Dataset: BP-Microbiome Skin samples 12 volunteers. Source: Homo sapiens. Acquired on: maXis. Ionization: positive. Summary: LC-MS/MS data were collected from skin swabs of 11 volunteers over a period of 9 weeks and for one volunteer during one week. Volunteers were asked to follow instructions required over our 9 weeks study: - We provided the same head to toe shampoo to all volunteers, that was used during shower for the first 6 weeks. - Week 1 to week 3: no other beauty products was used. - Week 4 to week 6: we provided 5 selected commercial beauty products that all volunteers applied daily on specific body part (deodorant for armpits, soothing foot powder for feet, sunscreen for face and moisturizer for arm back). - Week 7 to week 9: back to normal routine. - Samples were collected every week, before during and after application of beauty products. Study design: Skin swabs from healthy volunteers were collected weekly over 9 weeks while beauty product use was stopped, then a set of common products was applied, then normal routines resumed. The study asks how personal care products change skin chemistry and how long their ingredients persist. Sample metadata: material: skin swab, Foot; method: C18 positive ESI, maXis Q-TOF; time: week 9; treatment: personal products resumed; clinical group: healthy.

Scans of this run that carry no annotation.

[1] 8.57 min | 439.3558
123.1163 | 78
133.0885 | 87
149.1277 | 91
175.1273 | 100
221.1319 | 76
241.2239 | 69
246.9164 | 76
247.2070 | 99
257.1888 | 79
267.2673 | 68
306.8871 | 72
402.3569 | 71
429.2448 | 87
436.3704 | 69

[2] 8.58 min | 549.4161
158.9637 | 82
295.6875 | 55
333.7722 | 55
334.8335 | 51
365.1738 | 51
377.8097 | 54
407.2408 | 58
414.7624 | 76
476.3133 | 54
512.4050 | 58
536.9926 | 68
540.9027 | 100
546.3986 | 54
549.4097 | 75

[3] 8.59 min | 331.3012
79.0235 | 76
131.0827 | 54
149.0609 | 95
149.1546 | 16
151.1178 | 100
165.9207 | 55
174.1057 | 59
243.2197 | 59
275.1242 | 63
313.2653 | 69
331.3049 | 60

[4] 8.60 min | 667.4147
90.9790 | 16
166.0640 | 16
226.2756 | 13
279.1865 | 13
308.3027 | 14
309.1725 | 13
365.1279 | 13
377.2725 | 15
406.3544 | 13
599.4269 | 100
600.4329 | 50
601.4297 | 18
621.3978 | 36
667.4149 | 16

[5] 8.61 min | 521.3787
115.1075 | 59
133.0839 | 48
137.1111 | 96
174.1553 | 46
229.1374 | 69
231.2063 | 60
241.0665 | 58
398.3714 | 52
409.3573 | 63
454.8716 | 59
484.4211 | 52
518.4250 | 50
519.3543 | 87
521.3841 | 100

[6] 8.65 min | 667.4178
90.9861 | 25
101.0594 | 18
171.1178 | 19
171.1386 | 18
219.1324 | 18
245.1922 | 23
273.7377 | 18
311.2979 | 21
348.9101 | 18
524.3989 | 19
599.4271 | 100
600.4240 | 41
621.3813 | 18
622.4199 | 28

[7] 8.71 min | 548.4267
115.1136 | 50
173.1542 | 95
195.1300 | 85
233.1692 | 50
277.2152 | 57
281.8884 | 56
301.2233 | 100
329.2513 | 49
340.2642 | 50
425.2961 | 50
523.3932 | 59
537.0034 | 54
542.3918 | 59
545.3634 | 66

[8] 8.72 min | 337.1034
89.0623 | 46
95.0892 | 49
107.0736 | 30
111.0804 | 40
148.9337 | 31
149.1351 | 25
151.0982 | 29
165.1891 | 38
257.2209 | 30
260.8233 | 32
282.3326 | 35
301.8759 | 33
320.2918 | 37
337.1035 | 100

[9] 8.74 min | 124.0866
94.0279 | 29
124.0877 | 100

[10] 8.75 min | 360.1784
105.0321 | 21
156.1366 | 23
163.0737 | 100
163.1006 | 23
164.0779 | 24
228.9990 | 21
253.1434 | 26
255.7436 | 22
269.1687 | 21
287.2841 | 20
294.9426 | 21
313.7931 | 23
322.1836 | 21
353.8399 | 23

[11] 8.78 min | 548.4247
101.0674 | 47
115.1126 | 62
117.0903 | 100
136.1329 | 54
173.1524 | 80
176.1389 | 46
217.1885 | 48
231.1944 | 49
243.1760 | 52
348.2715 | 51
413.8581 | 47
487.3261 | 98
527.9781 | 49
539.8934 | 49

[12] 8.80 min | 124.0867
105.9533 | 13
124.0879 | 100

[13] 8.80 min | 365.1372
80.9470 | 16
144.9743 | 19
190.8962 | 14
203.0506 | 28
226.9518 | 23
249.0388 | 17
251.2270 | 18
252.8681 | 26
282.8435 | 23
296.8691 | 31
318.0895 | 15
334.2186 | 15
348.2715 | 18
365.1324 | 100

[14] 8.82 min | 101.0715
100.5087 | 46
101.0703 | 100

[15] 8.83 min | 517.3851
134.9989 | 44
158.9687 | 46
254.1313 | 61
258.8910 | 44
261.1470 | 43
273.1691 | 58
277.8048 | 56
309.9666 | 39
352.9022 | 47
451.3385 | 100
483.3632 | 56
514.4138 | 54
515.3475 | 76
515.3819 | 44

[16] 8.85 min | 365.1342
123.0392 | 20
151.0941 | 25
158.9612 | 20
184.8909 | 20
226.9431 | 25
243.0956 | 18
290.0707 | 27
298.8578 | 24
320.8608 | 18
342.9648 | 22
347.2819 | 22
347.3153 | 22
349.2964 | 20
365.1391 | 100

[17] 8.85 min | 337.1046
121.0671 | 43
200.9459 | 26
223.0874 | 23
270.9852 | 20
285.1856 | 29
291.2603 | 25
292.8876 | 33
305.2493 | 22
319.2799 | 20
335.2555 | 26
337.1021 | 100

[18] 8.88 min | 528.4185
110.0625 | 52
226.9536 | 33
247.1698 | 34
294.9393 | 39
295.0930 | 37
313.2758 | 45
370.8559 | 38
389.8632 | 30
488.6924 | 33
492.5452 | 33
493.3825 | 100
511.3989 | 35
512.4054 | 35
519.4352 | 38

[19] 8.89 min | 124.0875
84.0673 | 19
124.0866 | 100

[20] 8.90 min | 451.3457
80.9454 | 81
151.1472 | 89
154.0819 | 83
177.0877 | 56
179.1025 | 78
258.2232 | 59
366.1396 | 56
395.3583 | 58
401.1343 | 75
405.3457 | 64
413.2686 | 73
423.7648 | 97
436.7616 | 100
449.3561 | 70

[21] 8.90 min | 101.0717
76.0532 | 48
101.0714 | 100

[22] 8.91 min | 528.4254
105.0714 | 36
137.0950 | 33
167.1033 | 34
188.1026 | 31
189.1182 | 34
205.1184 | 34
209.1179 | 64
390.8061 | 31
485.3673 | 39
488.3764 | 46
493.3774 | 100
493.4080 | 53
494.3822 | 34
509.3970 | 58

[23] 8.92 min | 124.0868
106.4574 | 21
124.0872 | 100

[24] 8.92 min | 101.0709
80.0002 | 76
101.0695 | 100

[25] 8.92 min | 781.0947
115.1132 | 49
117.0909 | 59
173.1490 | 89
181.1259 | 43
219.1588 | 79
226.9550 | 51
269.7235 | 44
337.7607 | 45
356.9805 | 43
483.9926 | 46
546.7515 | 49
589.4102 | 49
772.0966 | 47
781.0989 | 100

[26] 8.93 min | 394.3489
90.9817 | 47
120.9861 | 21
131.0712 | 27
172.1119 | 28
204.0888 | 33
206.9158 | 38
213.9809 | 22
225.8841 | 25
266.0501 | 24
323.2633 | 20
324.2565 | 28
347.3235 | 21
387.0734 | 22
394.3463 | 100

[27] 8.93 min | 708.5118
117.0943 | 47
137.1065 | 47
234.1690 | 42
238.9140 | 42
383.1371 | 51
429.1503 | 57
457.2618 | 53
496.2751 | 43
551.3253 | 54
607.3891 | 40
608.3978 | 70
663.4514 | 78
706.4985 | 44
708.5137 | 100

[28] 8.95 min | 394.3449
81.0723 | 28
132.9876 | 20
158.9611 | 22
184.8908 | 29
190.8990 | 23
208.8906 | 22
226.9481 | 23
255.0542 | 22
259.0893 | 22
311.0909 | 22
323.2549 | 45
326.8857 | 28
350.8213 | 22
394.3446 | 100

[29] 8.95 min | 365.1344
90.9741 | 46
99.0471 | 39
101.0574 | 37
107.9682 | 38
141.1653 | 34
179.0957 | 43
226.9460 | 29
291.1991 | 36
321.2708 | 29
345.1624 | 31
349.1849 | 61
359.1736 | 39
363.1819 | 43
365.1345 | 100

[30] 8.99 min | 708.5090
109.1052 | 34
141.0708 | 31
273.1690 | 31
383.1352 | 32
439.1966 | 48
480.7965 | 34
495.2664 | 65
551.3320 | 66
607.3851 | 62
608.4092 | 39
663.4426 | 43
664.4555 | 45
705.4952 | 34
708.5111 | 100

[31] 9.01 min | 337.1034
164.9440 | 21
184.8909 | 18
190.9019 | 21
191.8947 | 23
202.0041 | 13
219.1354 | 8
281.1414 | 22
291.2604 | 18
319.1829 | 15
325.1952 | 23
332.3899 | 7
335.1719 | 18
337.1031 | 100

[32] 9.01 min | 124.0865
123.8985 | 16
123.9339 | 9
123.9649 | 13
124.0372 | 12
124.0872 | 100
124.1177 | 3

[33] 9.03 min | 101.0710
88.3229 | 16
101.0704 | 100

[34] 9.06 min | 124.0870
123.0911 | 8
123.9639 | 14
124.0371 | 36
124.0866 | 100

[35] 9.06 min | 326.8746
90.9761 | 84
133.0956 | 81
140.9010 | 67
158.9604 | 100
184.2159 | 53
190.9061 | 66
208.9081 | 53
211.1668 | 54
252.8686 | 55
264.8909 | 61
268.1492 | 63
282.2860 | 57
282.8206 | 57
293.2043 | 65

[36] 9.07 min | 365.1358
80.9454 | 29
90.9786 | 32
113.1306 | 31
163.9083 | 43
184.8883 | 39
216.9282 | 33
226.1115 | 40
226.9535 | 37
252.8717 | 28
305.1002 | 39
323.7022 | 48
349.2893 | 28
363.2205 | 28
365.1339 | 100

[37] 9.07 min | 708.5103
115.0756 | 44
129.0943 | 55
244.1663 | 48
284.8099 | 43
361.2264 | 43
367.2320 | 48
383.1384 | 69
383.2154 | 46
439.2007 | 53
495.2649 | 100
551.3250 | 72
663.4446 | 52
698.1873 | 50
708.5068 | 85

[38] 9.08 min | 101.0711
100.5107 | 15
100.5506 | 22
101.0727 | 100

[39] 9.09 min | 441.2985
130.1558 | 34
134.0950 | 62
158.9668 | 64
182.8881 | 46
217.0365 | 39
226.9462 | 45
307.8913 | 45
309.2776 | 37
310.8423 | 37
315.1612 | 37
347.7973 | 41
389.7103 | 43
390.2167 | 52
441.3033 | 100

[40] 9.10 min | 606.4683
115.1107 | 91
117.0910 | 100
171.1375 | 66
173.1552 | 44
222.0821 | 37
233.1713 | 53
240.2310 | 42
243.1719 | 37
269.2540 | 37
327.7922 | 46
328.7609 | 49
420.7718 | 36
597.9670 | 57
604.4520 | 40

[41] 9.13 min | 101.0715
101.0699 | 100
101.0895 | 43
101.1375 | 12

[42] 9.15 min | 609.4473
115.1117 | 98
117.0926 | 53
173.1529 | 100
174.1557 | 49
185.1371 | 34
191.1575 | 34
212.1790 | 34
269.7146 | 43
298.7362 | 39
301.2189 | 61
598.4701 | 66
600.9352 | 50
606.4639 | 75
606.9593 | 54

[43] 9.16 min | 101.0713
101.0707 | 100

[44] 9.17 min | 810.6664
145.1237 | 100
147.1079 | 19
196.1425 | 16
211.0918 | 27
289.2401 | 17
290.2392 | 28
389.2633 | 17
467.3238 | 17
577.4751 | 17
627.1785 | 18
793.6397 | 47
794.6186 | 17
807.5266 | 25
810.6637 | 30

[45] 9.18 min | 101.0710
101.0714 | 100
101.1915 | 10

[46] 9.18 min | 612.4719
115.1137 | 54
148.1199 | 59
173.1530 | 100
206.8961 | 51
214.1528 | 95
226.9494 | 61
227.2010 | 55
243.1765 | 68
301.2549 | 52
387.2617 | 52
417.8032 | 62
592.5825 | 58
601.4457 | 55
609.9467 | 67

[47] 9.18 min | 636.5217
88.9799 | 37
107.9663 | 36
145.0991 | 39
159.1197 | 36
228.8700 | 40
258.2616 | 36
276.8815 | 40
332.8308 | 46
385.3433 | 38
395.3666 | 100
413.3779 | 88
424.7640 | 38
426.7616 | 39
583.4684 | 38

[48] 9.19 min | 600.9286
115.1137 | 56
117.0936 | 48
173.1531 | 100
175.1356 | 57
182.8924 | 50
226.9534 | 53
256.9184 | 50
270.2138 | 59
311.2212 | 52
312.9209 | 58
346.7899 | 49
542.6371 | 54
598.2567 | 52
598.6458 | 64

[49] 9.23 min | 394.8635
90.9816 | 95
158.9653 | 56
176.9845 | 55
184.8910 | 73
187.0244 | 41
194.9137 | 38
195.1302 | 34
226.9565 | 100
243.9333 | 35
322.2576 | 37
327.1808 | 39
347.7936 | 35
377.3276 | 34
379.3647 | 39

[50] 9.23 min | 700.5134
107.9683 | 84
115.0735 | 90
127.1502 | 86
185.1262 | 83
241.1285 | 80
244.8470 | 84
296.2108 | 81
305.1905 | 100
309.1413 | 83
323.7093 | 96
397.2300 | 81
490.3595 | 81
543.9480 | 94
662.6083 | 81

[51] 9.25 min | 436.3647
82.9428 | 51
154.1461 | 52
184.8830 | 71
185.8871 | 47
211.2564 | 60
223.1174 | 40
256.8642 | 46
266.8909 | 44
268.9572 | 35
320.8620 | 41
342.3617 | 48
392.3481 | 100
421.3498 | 54
434.3553 | 36

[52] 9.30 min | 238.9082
90.9741 | 100
90.9899 | 33
99.7627 | 46

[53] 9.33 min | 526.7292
88.9760 | 56
133.0840 | 100
134.0904 | 83
144.0831 | 62
173.1548 | 74
208.9109 | 56
209.1178 | 53
226.9462 | 55
262.2219 | 53
342.7699 | 55
355.8174 | 77
382.3293 | 65
401.7236 | 54
524.4171 | 57

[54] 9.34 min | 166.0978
80.9507 | 39
83.0822 | 42
107.0099 | 28
124.0866 | 31
125.0940 | 39
166.1008 | 100

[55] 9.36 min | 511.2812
90.9804 | 16
140.0668 | 18
142.9376 | 100
172.1125 | 18
190.9045 | 18
226.0006 | 22
226.9489 | 21
266.8646 | 19
270.8706 | 19
306.9011 | 17
306.9359 | 20
342.7785 | 17
381.3221 | 37
385.7603 | 19

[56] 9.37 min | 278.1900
76.9642 | 22
101.0654 | 34
107.9661 | 27
149.0671 | 30
156.0869 | 24
178.0750 | 17
178.1206 | 13
197.9335 | 3
218.1072 | 55
233.1380 | 74
238.9139 | 26
251.9082 | 26
261.8934 | 20
278.1939 | 100

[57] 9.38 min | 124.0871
83.0604 | 12
124.0870 | 100

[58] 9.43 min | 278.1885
82.9453 | 69
149.0300 | 55
155.0854 | 35
191.0916 | 41
217.0951 | 35
233.1298 | 31
249.8650 | 31
251.9054 | 31
261.8970 | 37
278.1868 | 100

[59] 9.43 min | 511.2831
80.9508 | 55
119.0893 | 52
142.9395 | 100
148.9848 | 48
162.9967 | 54
182.0959 | 57
185.9522 | 87
205.1327 | 57
211.1437 | 64
282.2727 | 70
306.8877 | 52
311.1860 | 52
344.7678 | 61
493.4086 | 54

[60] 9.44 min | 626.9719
97.0690 | 79
116.1165 | 72
167.1830 | 66
215.1400 | 70
226.9493 | 100
234.1784 | 69
269.7173 | 70
292.0244 | 54
320.8509 | 55
330.2263 | 75
492.6602 | 66
569.3626 | 60
603.4070 | 56
624.5276 | 64

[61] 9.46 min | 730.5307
101.0974 | 52
117.0937 | 52
219.1530 | 49
255.2004 | 49
297.2723 | 54
319.2716 | 48
326.8786 | 49
394.7693 | 59
430.9107 | 100
437.2641 | 52
437.8712 | 50
659.9345 | 50
663.2734 | 49
730.5212 | 57

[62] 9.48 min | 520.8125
155.0061 | 39
190.8988 | 40
203.1415 | 37
216.9203 | 40
224.1160 | 32
226.9504 | 45
283.9081 | 37
294.9394 | 45
297.2072 | 34
307.2602 | 44
315.8991 | 38
370.9019 | 34
381.3233 | 100
498.3328 | 33

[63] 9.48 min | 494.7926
133.0863 | 100
142.1686 | 58
158.9647 | 67
163.9116 | 46
190.8981 | 76
195.1246 | 46
250.2434 | 49
295.6875 | 49
304.2188 | 50
311.0385 | 50
320.8542 | 54
476.2786 | 56
479.3813 | 49
493.2249 | 88

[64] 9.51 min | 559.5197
140.0668 | 37
175.0353 | 43
184.8935 | 45
191.1271 | 37
226.9523 | 50
226.9849 | 54
246.9822 | 38
268.8167 | 36
316.2806 | 45
370.7983 | 41
397.3683 | 43
556.2750 | 48
557.4150 | 42
559.5159 | 100

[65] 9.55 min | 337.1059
86.0712 | 14
89.0623 | 55
107.0614 | 56
107.9662 | 57
132.9901 | 36
168.0400 | 27
186.9048 | 41
203.0708 | 48
226.9552 | 21
237.0986 | 38
279.1519 | 46
300.8822 | 31
306.2054 | 35
319.2789 | 100

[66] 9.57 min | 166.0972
102.0812 | 44
124.0877 | 35
126.0876 | 27
166.0944 | 100

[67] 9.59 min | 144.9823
99.0571 | 35
103.9588 | 32
107.0469 | 26
121.8427 | 23
121.9667 | 92
122.1017 | 9
122.9643 | 18
123.1319 | 11
127.0896 | 39
131.9627 | 31
144.9806 | 100

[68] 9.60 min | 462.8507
90.9793 | 25
100.1164 | 24
140.0622 | 25
158.9604 | 40
172.1413 | 31
185.8219 | 27
226.9515 | 100
227.9505 | 32
252.8843 | 28
284.8199 | 32
387.1205 | 30
414.3359 | 33
447.3985 | 26
458.9640 | 31

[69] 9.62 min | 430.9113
90.9747 | 42
91.9843 | 55
203.1386 | 44
226.9511 | 100
294.9359 | 41
297.0974 | 47
314.8258 | 33
326.1494 | 43
362.9199 | 34
364.8205 | 49
365.1129 | 33
388.7884 | 30
406.1542 | 33
429.3200 | 39

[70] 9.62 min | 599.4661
109.0657 | 20
148.9361 | 17
165.0920 | 17
184.8909 | 24
226.9465 | 27
283.2686 | 23
362.9222 | 18
371.8825 | 17
383.4525 | 16
386.1198 | 17
407.6941 | 19
411.3598 | 100
412.3669 | 44
496.7097 | 16

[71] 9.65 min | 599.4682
158.9639 | 56
183.1061 | 54
213.1127 | 81
226.9493 | 79
295.1871 | 48
317.1745 | 48
362.9250 | 45
411.3637 | 100
412.3688 | 44
427.8260 | 49
462.9850 | 63
507.5483 | 44
532.7497 | 48
536.3392 | 42

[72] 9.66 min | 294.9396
90.9778 | 21
107.9704 | 24
158.9644 | 19
176.9793 | 12
182.8936 | 17
226.8745 | 16
226.9538 | 100
247.9614 | 17
261.2219 | 15

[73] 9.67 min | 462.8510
85.1039 | 53
90.9771 | 39
90.9938 | 40
158.9614 | 87
184.2079 | 41
200.9547 | 54
226.9508 | 100
252.8733 | 42
261.1031 | 48
293.8652 | 40
294.9381 | 51
326.2324 | 42
352.8242 | 50
395.0344 | 43

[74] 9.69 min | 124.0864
123.0877 | 17
123.9626 | 11
124.0376 | 13
124.0868 | 100

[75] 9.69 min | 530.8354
90.9822 | 14
158.9636 | 17
165.1149 | 14
184.9178 | 18
200.9514 | 16
226.9496 | 100
227.9500 | 13
283.2717 | 14
352.8021 | 16
368.1043 | 13
391.7924 | 13
396.7937 | 16
431.7236 | 14
510.4938 | 14

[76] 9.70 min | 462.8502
90.9797 | 53
158.9621 | 44
183.2215 | 27
184.2075 | 23
184.8909 | 20
226.1082 | 21
226.9498 | 100
227.9532 | 21
294.9254 | 19
326.8101 | 21
326.8747 | 20
416.9698 | 20
417.2053 | 21
443.3077 | 21

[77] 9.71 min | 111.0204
100.9914 | 39
111.0196 | 100

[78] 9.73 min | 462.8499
82.9898 | 40
88.9779 | 47
89.0642 | 44
141.1616 | 46
155.1793 | 39
158.9633 | 78
185.0721 | 39
187.1467 | 46
188.9021 | 41
226.9544 | 100
272.9195 | 42
326.7888 | 47
342.7808 | 54
443.1952 | 38

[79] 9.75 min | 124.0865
83.0606 | 10
124.0885 | 100

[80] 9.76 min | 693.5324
115.1111 | 90
173.1528 | 91
189.1621 | 56
218.9210 | 76
241.1967 | 100
270.2206 | 66
283.2613 | 77
327.7593 | 61
348.2465 | 70
511.8929 | 55
687.4948 | 67
690.6361 | 63
691.2455 | 54
693.5245 | 89

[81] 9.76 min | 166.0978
121.9262 | 6
123.0836 | 42
124.0900 | 49
125.0844 | 38
144.8981 | 29
149.9547 | 32
166.0946 | 100

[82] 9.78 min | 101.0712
77.8423 | 20
101.0723 | 100

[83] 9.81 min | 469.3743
107.9662 | 56
158.9662 | 51
162.9053 | 71
228.8999 | 64
232.8901 | 53
240.1755 | 69
252.8712 | 55
254.9908 | 63
287.1731 | 71
301.2062 | 57
336.9320 | 59
354.8194 | 100
423.2613 | 52
469.3755 | 91

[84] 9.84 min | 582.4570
175.0197 | 63
216.9243 | 65
219.0589 | 58
243.8433 | 68
243.9426 | 52
245.1612 | 66
248.8572 | 60
265.1626 | 52
284.8132 | 66
285.8138 | 58
418.1605 | 57
444.8751 | 54
516.8561 | 51
582.4529 | 100

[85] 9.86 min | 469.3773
96.9240 | 43
116.1122 | 47
200.9686 | 46
216.9339 | 47
284.8065 | 53
288.8871 | 40
296.9023 | 46
303.8306 | 40
307.2498 | 41
336.8297 | 40
352.8100 | 58
374.8750 | 47
423.3391 | 47
469.3730 | 100

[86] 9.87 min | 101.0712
79.7905 | 15
91.5045 | 16
101.0728 | 100

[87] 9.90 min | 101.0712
100.0866 | 21
100.5087 | 49
101.0705 | 100

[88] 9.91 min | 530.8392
90.9804 | 26
157.1593 | 29
158.9640 | 43
162.0792 | 33
184.8886 | 25
226.9510 | 100
239.1507 | 37
243.9417 | 28
256.0013 | 30
256.9659 | 25
363.0875 | 25
403.2590 | 25
504.3773 | 26
528.3716 | 31

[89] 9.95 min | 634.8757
127.1478 | 31
158.9608 | 57
187.0949 | 35
226.9497 | 100
254.1375 | 33
339.3114 | 35
362.9295 | 52
363.9286 | 34
430.9152 | 79
463.7843 | 33
481.3589 | 33
498.9095 | 40
574.5391 | 32
603.4744 | 33

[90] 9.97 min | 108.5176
79.0181 | 43
87.0050 | 68
88.0229 | 82
90.9481 | 41
95.0116 | 48
95.0349 | 42
96.0414 | 30
96.1037 | 13
96.8887 | 21
97.0092 | 45
98.0142 | 100
98.9621 | 25
100.0149 | 35
101.0074 | 35

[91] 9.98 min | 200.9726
96.9376 | 42
108.0446 | 40
113.9565 | 26
132.9578 | 30
141.9339 | 34
155.9719 | 22
156.9862 | 46
159.9677 | 43
160.9825 | 34
169.9599 | 21
177.9588 | 66
182.9583 | 52
184.9826 | 32
200.9712 | 100

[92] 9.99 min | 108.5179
86.0073 | 31
87.0042 | 85
88.0045 | 16
88.0240 | 18
89.9644 | 18
90.9464 | 49
90.9620 | 16
95.0104 | 38
95.9868 | 22
96.0121 | 19
98.0134 | 100
99.0110 | 22
104.0361 | 23
106.0176 | 20

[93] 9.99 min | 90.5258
79.0182 | 27
80.0357 | 6
82.9499 | 6
87.0038 | 7
88.0227 | 100

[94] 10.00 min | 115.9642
88.9515 | 54
94.0158 | 61
97.0218 | 65
103.0131 | 19
113.9628 | 42
114.0201 | 50
115.9615 | 100
